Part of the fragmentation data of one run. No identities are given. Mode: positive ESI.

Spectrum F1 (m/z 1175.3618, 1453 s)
237.080 100
239.077 24
238.082 16
223.064 12
311.097 8
1068.104 7
448.672 7
519.710 7
547.741 7
860.463 7
512.953 6
268.723 6
212.814 6
249.040 6
667.449 6
273.895 6
438.679 6
140.023 6

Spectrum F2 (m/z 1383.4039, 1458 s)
1335.556 100
429.144 58
355.179 48
1334.895 35
1349.294 27
1333.952 26
430.205 20
503.120 18
505.204 16
341.231 14
356.095 13
1319.149 12
504.254 9
431.210 9
1348.203 9
325.164 8
1221.958 7
577.875 5

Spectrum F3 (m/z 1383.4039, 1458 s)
1334.286 100
429.144 39
355.077 32
430.157 28
1348.509 25
1333.228 20
503.209 13
1332.296 12
1347.845 12
281.019 10
341.080 10
356.178 8
371.055 8
1233.566 8
504.200 8
651.080 8
342.032 7
325.180 7

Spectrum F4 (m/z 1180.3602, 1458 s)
1131.446 100
1130.743 20
1129.886 7

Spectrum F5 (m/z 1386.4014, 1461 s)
1336.907 100
1337.622 83
1335.979 59
356.078 43
1321.227 38
355.090 35
431.154 35
504.248 32
429.124 32
357.067 30
327.106 20
505.154 20
430.034 19
283.041 16
324.959 16
358.981 14
1369.204 14
503.173 14

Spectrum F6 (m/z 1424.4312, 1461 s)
1337.141 100
1406.729 32
818.047 31
1344.256 30
1200.019 27
1365.292 25
1261.615 21
1279.617 20
1340.869 19
1365.970 19
1408.002 16
353.000 14
1371.125 12
1193.444 12
1162.198 12
1090.191 11
1361.039 7
1406.058 4

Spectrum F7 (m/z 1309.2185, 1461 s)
1277.153 100
1293.230 23
1189.158 18
1276.063 8
1292.587 7

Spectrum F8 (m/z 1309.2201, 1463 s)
1276.057 100
1292.179 34
1188.070 26
1100.056 5
1187.196 4
1114.200 4
1290.995 3

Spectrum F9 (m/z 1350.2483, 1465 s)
918.837 100
1291.226 89
1267.032 78
359.145 71
1263.284 59
1176.759 58
1128.691 57
1297.172 55
832.499 54
1292.190 51
1043.426 47
1288.386 46
1284.808 45
1201.692 44
1013.166 41
1232.675 33
588.296 33
1201.018 32

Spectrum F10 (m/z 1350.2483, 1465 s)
1106.169 100
1332.619 83
1253.960 82
1289.992 65
1305.456 50
1276.512 44
1065.911 42
1296.858 42
906.354 41
1122.271 37
1285.980 36
1142.271 31
952.544 29
1146.694 29
1300.859 27
1249.874 26
1262.224 24
1265.603 20

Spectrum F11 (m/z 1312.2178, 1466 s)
1279.103 100
1295.078 44
1191.165 25
1190.256 8
1293.990 5
1189.482 4
1103.160 3
1117.072 3

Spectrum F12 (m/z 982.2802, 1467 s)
221.085 100
281.053 96
149.046 91
341.019 79
355.072 76
299.063 74
225.044 64
359.030 60
357.069 35
415.039 34
356.072 33
343.017 32
342.020 32
285.011 31
239.096 30
282.053 28
283.050 26
360.031 25

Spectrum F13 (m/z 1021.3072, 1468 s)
1003.372 100
961.549 61
936.367 51
983.564 43
985.794 40
919.307 38
939.735 36
944.817 35
877.805 34
960.727 33
1003.985 33
984.986 32
871.736 31
1004.892 30
932.659 29
870.782 28
851.867 26
962.900 26

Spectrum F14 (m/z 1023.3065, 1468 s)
963.684 100
937.781 67
938.620 45
941.330 34
872.856 31
748.637 28
873.694 23
799.091 20
772.295 19
1005.972 16
979.005 15
814.611 15
325.164 13
1004.118 13
859.318 13
707.327 13
960.842 12
1006.837 12

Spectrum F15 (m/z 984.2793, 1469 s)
149.045 100
221.085 88
281.052 78
299.062 56
343.017 54
341.019 52
357.069 51
225.044 50
283.050 48
282.053 45
355.071 44
359.031 42
361.027 42
301.060 38
222.086 37
223.081 36
356.072 35
342.019 34

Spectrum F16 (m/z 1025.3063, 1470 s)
966.995 100
746.018 64
387.313 60
999.691 50
989.711 39
966.054 37
921.299 35
1008.070 33
706.383 31
651.364 26
839.882 21
547.597 20
503.367 19
641.532 17
709.537 16
864.045 15
609.622 15
429.173 12

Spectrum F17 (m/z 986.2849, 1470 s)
149.046 100
221.085 82
357.069 74
283.050 74
343.017 73
361.028 65
301.061 63
281.052 61
223.082 60
225.044 58
282.053 52
299.063 49
222.086 45
151.042 45
344.017 42
358.069 41
227.040 39
341.019 38

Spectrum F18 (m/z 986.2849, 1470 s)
431.174 100
432.147 78
506.179 78
505.219 69
507.163 59
430.194 57
283.077 53
433.148 51
357.139 46
281.082 42
968.390 38
504.229 36
282.093 36
429.153 35
358.166 31
356.150 30
508.166 30
355.151 25

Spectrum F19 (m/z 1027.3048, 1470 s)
978.404 100
757.631 32
964.450 31
967.796 22
997.855 22
281.011 20
1010.115 18
356.213 17
992.579 17
371.841 16
684.602 15
428.994 14
942.659 13
894.895 13
342.088 12
237.090 12
683.696 11
792.039 11

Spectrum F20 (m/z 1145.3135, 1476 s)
237.080 100
238.081 18
239.078 12
223.065 10
355.073 4
311.100 4

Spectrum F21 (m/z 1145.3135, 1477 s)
237.051 100
355.195 35
311.078 33
238.035 27
371.062 18
239.121 18
429.151 17
430.162 16
1113.540 15
831.374 13
459.199 13
385.210 13
356.172 12
607.114 11
503.224 11
281.032 10
341.043 9
431.053 9

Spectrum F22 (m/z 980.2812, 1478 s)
281.052 100
341.019 94
221.085 91
355.071 89
299.063 77
149.046 75
359.030 71
225.044 53
415.039 45
285.011 33
239.096 31
429.090 25
400.986 19
147.066 19
344.978 18
267.000 16
207.033 16
167.056 12

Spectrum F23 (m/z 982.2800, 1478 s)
281.052 100
149.045 91
221.085 90
355.071 79
341.019 77
299.063 70
359.030 65
225.044 61
356.071 37
239.096 36
342.019 35
343.017 34
415.039 32
283.049 28
285.010 28
360.029 27
357.068 26
282.053 26

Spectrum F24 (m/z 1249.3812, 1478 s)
237.080 100
238.080 19
223.065 11
239.077 11
163.061 5
207.069 4
149.046 4
221.086 3

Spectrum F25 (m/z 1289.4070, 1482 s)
1229.382 100
1204.166 43
1231.117 41
961.645 31
1242.058 30
723.410 26
1201.072 25
1211.299 24
1249.391 17
1225.320 17
431.238 11
1201.703 7

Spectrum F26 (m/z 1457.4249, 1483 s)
1409.448 100
429.196 53
1408.612 52
355.115 36
356.194 22
1407.773 20
1335.112 20
504.189 19
1423.471 18
430.154 17
503.220 15
505.146 14
431.159 10
341.151 10
1422.746 9
1351.230 9
577.042 8
1349.858 8

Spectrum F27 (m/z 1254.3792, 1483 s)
1205.406 100
1204.573 25
1203.326 4

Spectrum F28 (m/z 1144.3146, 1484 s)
237.080 100
238.081 26
223.066 12
207.031 6
221.086 6
207.070 6
284.028 5
281.056 5
412.476 5
355.070 5
299.059 4
238.137 4
160.013 4
159.875 4
105.097 4
465.130 4
649.648 4
809.280 3

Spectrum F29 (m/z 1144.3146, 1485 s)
237.079 100
311.145 28
238.077 23
355.189 22
429.107 17
445.112 16
356.149 16
1112.445 15
312.154 14
430.100 14
756.184 13
533.239 13
504.222 13
682.409 12
385.193 11
608.166 11
371.140 10
607.181 10

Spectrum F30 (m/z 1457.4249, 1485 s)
1408.418 100
1407.789 37
1406.682 35
1422.665 29
355.152 26
503.253 24
1439.165 17
356.046 16
430.115 15
429.185 14
938.736 13
1421.280 12
1390.983 10
445.327 9
341.073 8
1384.167 8
1314.928 7
1222.535 7

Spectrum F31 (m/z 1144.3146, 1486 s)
237.011 100
355.048 39
311.040 35
371.168 24
607.218 24
384.998 22
281.072 21
429.168 20
341.051 17
445.131 16
503.158 15
533.245 14
459.195 12
519.113 11
681.157 10
1111.301 7
284.964 6
359.052 6

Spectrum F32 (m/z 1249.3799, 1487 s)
1201.417 100
1200.604 27
1217.309 10
1233.325 4
979.448 4

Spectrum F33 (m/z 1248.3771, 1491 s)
1200.283 100
1216.252 36
1232.227 13
1215.556 9
1199.033 8
1128.253 6
1142.244 4

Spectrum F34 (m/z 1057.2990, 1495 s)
355.110 100
356.109 79
357.079 65
430.102 47
429.103 44
1040.413 41
281.033 40
505.143 37
504.160 36
431.108 35
503.093 29
358.047 25
282.031 24
506.188 22
1039.713 19
432.164 19
283.040 16
341.045 14

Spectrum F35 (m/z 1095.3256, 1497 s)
762.762 100
1037.024 84
1037.950 72
963.822 64
1075.893 63
1077.133 58
829.599 43
741.812 38
281.234 18
718.360 18

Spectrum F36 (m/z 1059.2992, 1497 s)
357.109 100
356.134 82
355.109 81
358.134 71
1042.432 61
506.154 57
431.113 55
505.137 49
281.121 41
432.146 39
359.128 36
430.089 35
283.080 35
507.210 28
504.129 26
429.111 25
282.060 25
433.200 20

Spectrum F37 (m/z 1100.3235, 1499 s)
731.482 100
1051.767 97
1041.432 78
1050.843 55
800.450 40
562.874 40
907.982 40
1056.566 36
732.269 34
1002.554 31
916.812 30
1059.619 25
674.581 22
236.987 19
429.097 17
928.045 17
341.005 15
355.117 14

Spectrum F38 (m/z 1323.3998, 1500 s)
237.080 100
238.081 16
223.065 13
239.078 7
311.101 6
225.046 5
281.053 5
207.068 4
163.061 4
672.152 4
1310.896 4
690.310 4
299.711 3
675.555 3
220.882 3

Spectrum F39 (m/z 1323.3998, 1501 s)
237.080 100
238.081 19
223.064 12
207.068 6
225.044 5
163.061 4
311.099 3
444.898 3

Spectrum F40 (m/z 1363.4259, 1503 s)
1345.716 100
1275.567 51
1300.980 46
1213.358 45
1339.102 34
1123.107 27
1340.395 26
535.350 24
1298.464 22
1304.071 18
1232.392 15
1295.628 13
618.056 12
888.536 11
885.990 11

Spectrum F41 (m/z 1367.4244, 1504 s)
1306.660 100
1309.163 70
1303.400 65
1349.187 24
1325.389 22
1216.968 22
1347.397 18
1079.607 18
1161.460 16
1304.875 15
741.712 9

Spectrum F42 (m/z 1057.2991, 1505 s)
355.064 100
356.069 88
357.068 74
1040.227 68
505.109 60
281.017 51
430.238 47
429.051 45
504.137 43
503.355 33
431.204 30
358.043 25
506.138 23
283.063 22
432.109 20
282.279 20
578.986 17
578.159 17

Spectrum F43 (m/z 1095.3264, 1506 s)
938.972 100
1078.444 69
1080.057 65
1074.973 51
1075.806 46
1038.030 42
990.277 23
881.135 20
1009.217 20
353.124 20

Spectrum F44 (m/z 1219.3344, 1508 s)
355.133 100
429.036 67
1187.286 58
831.297 54
312.149 50
311.037 49
607.106 47
371.226 46
281.175 41
431.191 39
385.171 38
355.891 34
504.190 33
503.068 33
519.226 32
461.233 31
446.385 31
459.207 30

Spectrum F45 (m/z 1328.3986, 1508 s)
1279.503 100
1278.866 63
1057.416 4
1055.481 3
1277.471 3

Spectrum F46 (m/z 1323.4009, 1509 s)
237.080 100
238.080 16
223.065 14
239.077 10
269.224 6
1252.544 6
928.389 5
506.381 5

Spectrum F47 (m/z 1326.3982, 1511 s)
1277.342 100
1276.356 15
1055.418 4
1275.424 4
1053.446 3

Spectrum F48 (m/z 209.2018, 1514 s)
182.195 100
152.104 76
191.098 67
149.056 56
139.085 48
167.127 34
100.120 29
138.123 11
166.214 8
125.142 7
151.088 5
181.110 5

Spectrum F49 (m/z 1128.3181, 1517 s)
221.085 100
355.071 76
149.045 67
281.053 63
341.019 62
225.044 56
299.063 47
359.030 44
285.010 42
356.070 33
342.020 25
415.039 23
239.095 23
282.052 22
400.989 18
266.999 18
222.087 14
360.032 14

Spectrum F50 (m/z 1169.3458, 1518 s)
1152.356 100
1153.052 70
519.483 66
1136.370 48
1085.888 32
1109.846 29
1100.394 29
1111.057 27
1055.056 19
1131.740 16
1091.862 16
913.709 15
1093.080 14
1038.075 14
845.955 12
700.624 12
1128.933 12
1140.895 11

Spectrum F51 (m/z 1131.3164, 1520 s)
430.126 100
429.093 93
355.080 77
431.136 70
356.087 59
357.152 52
341.079 41
281.069 35
1114.469 29
504.056 29
432.167 28
1113.825 27
505.135 25
503.110 23
358.145 21
506.147 18
282.037 17
282.983 15

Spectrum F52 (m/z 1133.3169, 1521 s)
1133.333 100
431.098 16
357.051 13
432.152 10
430.077 10
429.100 10
355.088 10
356.057 9
1116.492 8
358.080 7
433.076 5
1115.853 5
505.116 4
506.082 4
281.023 4
341.065 3
359.107 3
343.079 3

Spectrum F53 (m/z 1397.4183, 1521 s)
237.080 100
238.081 20
223.065 11
239.077 9
149.044 6
609.296 5
207.071 5
959.263 5
225.049 5
311.096 5
421.288 4
517.810 4
846.563 4
169.194 4
846.982 4
91.965 4
387.004 3
180.047 3

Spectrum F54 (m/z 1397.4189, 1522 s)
237.080 100
223.065 14
238.082 13
311.096 9
887.789 5
163.062 5
338.100 5
1295.521 5
658.885 5
832.633 5
805.498 5
407.874 4
163.847 4
882.674 4
193.900 4
877.825 4
160.954 4
818.540 4

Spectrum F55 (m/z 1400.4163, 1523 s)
1351.378 100
1350.706 54
1349.673 6
1129.347 4
1127.137 3

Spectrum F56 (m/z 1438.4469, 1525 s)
1391.243 100
1420.696 50
1308.117 43
727.581 40
1381.240 32
1281.073 32
1419.196 32
1369.931 29
1402.778 27
1392.924 27
943.465 20
1396.086 17
1334.264 17

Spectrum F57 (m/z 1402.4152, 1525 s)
1353.585 100
1352.785 43
1351.670 10
1130.493 5

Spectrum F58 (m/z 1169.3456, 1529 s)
1113.850 100
1151.476 80
1100.183 67
1116.721 58
1081.570 39
593.052 36
959.405 31
1114.625 23
730.891 18
529.373 16
1152.299 12

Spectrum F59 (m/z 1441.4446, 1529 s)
1410.983 100
1391.493 86
1013.753 50
1383.548 48
1423.082 44
355.144 44
1275.599 42
1213.745 41
1392.683 35
1106.944 33
1425.455 32
1353.642 30
1371.870 28
1355.947 28
1249.145 26
298.127 26
1382.073 24
1205.036 22

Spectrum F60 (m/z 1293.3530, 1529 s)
237.080 100
238.081 17
223.064 10
355.071 8
207.070 7
341.016 6
239.077 6
1005.451 5
533.504 5
618.506 5
358.432 5
349.711 4
755.149 4
811.532 4
572.018 4
225.044 4
117.155 4
244.253 4

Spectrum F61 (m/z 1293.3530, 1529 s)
1261.528 100
355.188 64
429.060 56
505.186 50
371.103 48
356.199 39
311.254 37
445.251 37
281.142 36
1260.556 25
755.385 23
503.241 23
430.123 22
461.250 22
1206.050 21
905.449 20
757.331 19
683.357 17

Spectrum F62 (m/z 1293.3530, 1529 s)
237.080 100
223.064 17
238.081 15
207.070 7
225.043 6
281.050 5
149.045 5
221.088 4
318.011 4
163.061 4
1140.274 4
847.468 4
266.019 4
164.959 4
720.157 4
424.726 3
559.695 3
475.480 3

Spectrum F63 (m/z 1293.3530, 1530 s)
1260.492 100
429.044 98
355.063 92
311.136 71
385.159 64
430.108 55
503.096 50
356.007 47
830.371 39
341.039 39
371.052 35
459.174 35
682.448 34
1259.844 33
904.355 33
281.078 32
755.284 32
534.159 31

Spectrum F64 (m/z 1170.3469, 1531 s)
1155.062 100
919.613 90
1133.000 61
1112.768 38
1153.903 35
1010.114 31
527.486 29
1137.433 28
1120.036 23
557.169 20
1020.779 17
1140.775 16
1068.023 16
804.436 14
1085.280 14
707.696 14
920.683 14
355.406 11

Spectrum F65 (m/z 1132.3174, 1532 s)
431.046 100
357.124 94
355.024 85
429.189 80
355.974 80
1115.296 75
430.055 72
505.079 47
432.194 39
433.078 38
358.080 33
281.072 21
343.099 20
341.029 20
283.051 20
268.868 17
506.264 15
504.175 14

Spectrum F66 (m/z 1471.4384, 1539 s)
1423.431 100
1422.635 64
1421.792 14
1201.455 6
1200.509 3

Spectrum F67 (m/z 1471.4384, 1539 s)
237.080 100
223.065 13
238.081 13
207.069 7
684.127 6
1271.731 6
955.285 6
1422.130 6
572.592 6
525.140 6
448.848 5
154.860 5
358.336 5
560.140 5
100.116 5
1085.174 5
947.294 5
234.991 5

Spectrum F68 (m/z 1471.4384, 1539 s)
1422.367 100
1421.620 63
1420.648 14
1200.320 7
1199.292 3

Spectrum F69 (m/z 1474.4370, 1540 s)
1424.633 100
1425.483 79
1423.834 33
1422.782 7
1202.425 5
1203.424 4

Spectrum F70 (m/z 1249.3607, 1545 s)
356.349 100
1210.142 80
1087.119 75
1236.862 69
1218.983 62
1185.992 52
1211.286 49
355.003 39
429.121 32
608.379 31
1061.995 28
974.864 28
905.070 27
1048.467 26
1200.285 23
1053.104 18
1209.208 13
504.155 12

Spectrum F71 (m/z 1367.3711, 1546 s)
237.081 100
238.079 16
223.064 13
207.069 9
359.030 8
515.410 6
1315.181 6
389.387 5
311.098 5
278.711 5
583.977 5
215.973 5
1283.452 5
789.905 5
261.321 4
529.335 4

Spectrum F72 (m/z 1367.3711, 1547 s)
429.143 100
355.107 85
1335.253 73
311.164 58
979.409 51
503.138 49
341.028 45
504.135 41
607.320 39
1336.242 38
356.062 35
385.150 31
431.225 31
1319.422 30
831.401 26
1210.479 26
459.287 24
430.131 24

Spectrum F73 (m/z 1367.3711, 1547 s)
237.080 100
238.082 15
223.064 12
225.043 7
281.054 6
1209.219 5
859.221 5
467.338 4
137.905 4
192.847 4
465.347 4
484.760 4
1122.407 4
845.867 4
518.510 3

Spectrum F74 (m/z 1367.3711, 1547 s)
1334.261 100
429.118 73
430.148 70
355.035 67
681.228 46
503.165 42
504.176 34
311.091 30
356.126 29
1335.312 27
459.283 27
371.098 26
978.382 23
607.319 22
281.149 20
903.230 19
829.494 18
385.081 17

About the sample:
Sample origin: Homo sapiens
Acquired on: LTQ Velos ETD
Clinical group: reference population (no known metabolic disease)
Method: lipidomics LC-MS/MS positive mode
Material: cerebrospinal fluid
Dataset: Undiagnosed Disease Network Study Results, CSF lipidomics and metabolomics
